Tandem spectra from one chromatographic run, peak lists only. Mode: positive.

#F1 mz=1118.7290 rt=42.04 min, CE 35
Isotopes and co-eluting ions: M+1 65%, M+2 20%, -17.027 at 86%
peak	Peak m/z	Rel. Int.
1	586.144	83
2	651.136	47
3	666.436	55
4	1008.579	100
5	1075.767	66
6	1090.478	46
7	1091.770	78

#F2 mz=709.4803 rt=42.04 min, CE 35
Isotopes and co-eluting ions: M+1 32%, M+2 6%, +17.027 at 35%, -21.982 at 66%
peak	Peak m/z	Rel. Int.
1	555.473	2
2	597.506	100
3	611.523	5
4	691.484	2

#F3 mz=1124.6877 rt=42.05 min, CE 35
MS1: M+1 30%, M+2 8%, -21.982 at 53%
peak	Peak m/z	Rel. Int.
1	864.562	2
2	994.635	4
3	995.594	7
4	1037.799	3
5	1038.677	4
6	1065.667	40
7	1066.637	100
8	1096.745	4
9	1105.840	11
10	1106.699	21

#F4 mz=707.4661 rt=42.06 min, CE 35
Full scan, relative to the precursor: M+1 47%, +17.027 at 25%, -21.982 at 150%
peak	Peak m/z	Rel. Int.
1	335.138	3
2	358.934	3
3	428.975	2
4	433.391	2
5	481.352	2
6	503.610	5
7	521.244	4
8	531.511	3
9	535.692	3
10	559.820	2
11	595.553	100
12	609.269	14
13	609.901	3
14	613.630	7
15	689.488	2

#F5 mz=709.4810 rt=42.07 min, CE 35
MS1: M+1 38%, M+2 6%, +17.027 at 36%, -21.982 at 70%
peak	Peak m/z	Rel. Int.
1	597.402	100
2	611.352	4
3	691.392	3

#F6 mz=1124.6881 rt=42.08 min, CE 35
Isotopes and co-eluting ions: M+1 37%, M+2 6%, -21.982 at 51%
peak	Peak m/z	Rel. Int.
1	994.634	3
2	995.604	7
3	1038.775	3
4	1065.656	45
5	1066.616	100
6	1067.541	2
7	1096.689	4
8	1105.613	11
9	1106.603	25

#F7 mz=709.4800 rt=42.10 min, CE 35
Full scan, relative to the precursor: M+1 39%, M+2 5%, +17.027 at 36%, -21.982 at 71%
peak	Peak m/z	Rel. Int.
1	579.489	3
2	596.493	9
3	597.440	100
4	611.378	3
5	691.276	4

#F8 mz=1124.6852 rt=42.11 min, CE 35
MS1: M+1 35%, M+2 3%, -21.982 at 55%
peak	Peak m/z	Rel. Int.
1	994.582	8
2	995.640	7
3	1037.640	3
4	1038.619	4
5	1065.626	94
6	1066.599	100
7	1095.554	3
8	1096.633	4
9	1105.623	21
10	1106.602	23

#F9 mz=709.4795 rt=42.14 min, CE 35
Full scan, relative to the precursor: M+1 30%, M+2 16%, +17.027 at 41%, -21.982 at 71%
peak	Peak m/z	Rel. Int.
1	453.158	3
2	579.480	4
3	596.423	7
4	597.558	100
5	611.417	4
6	691.308	2

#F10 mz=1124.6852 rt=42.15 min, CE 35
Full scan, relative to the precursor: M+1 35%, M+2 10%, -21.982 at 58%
peak	Peak m/z	Rel. Int.
1	994.522	2
2	995.584	7
3	1038.689	3
4	1065.844	37
5	1066.712	100
6	1067.680	2
7	1096.664	3
8	1105.672	6
9	1106.622	28

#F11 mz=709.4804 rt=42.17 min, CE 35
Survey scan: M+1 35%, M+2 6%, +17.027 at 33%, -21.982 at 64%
peak	Peak m/z	Rel. Int.
1	579.305	3
2	596.239	2
3	597.438	100
4	611.410	4
5	691.554	3

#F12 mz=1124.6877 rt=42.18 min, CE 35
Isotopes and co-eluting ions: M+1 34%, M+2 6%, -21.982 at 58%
peak	Peak m/z	Rel. Int.
1	864.514	2
2	994.544	5
3	995.585	7
4	1038.598	4
5	1065.619	56
6	1066.631	100
7	1067.725	2
8	1096.696	4
9	1105.628	14
10	1106.641	25

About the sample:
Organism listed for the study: Brassica oleracea var. capitata
Instrument: LTQ-FT (Thermo Fisher Scientific)
Sample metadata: tissue: leaf; organism: Brassica oleracea var. capitata; cultivar: K7-705
Study: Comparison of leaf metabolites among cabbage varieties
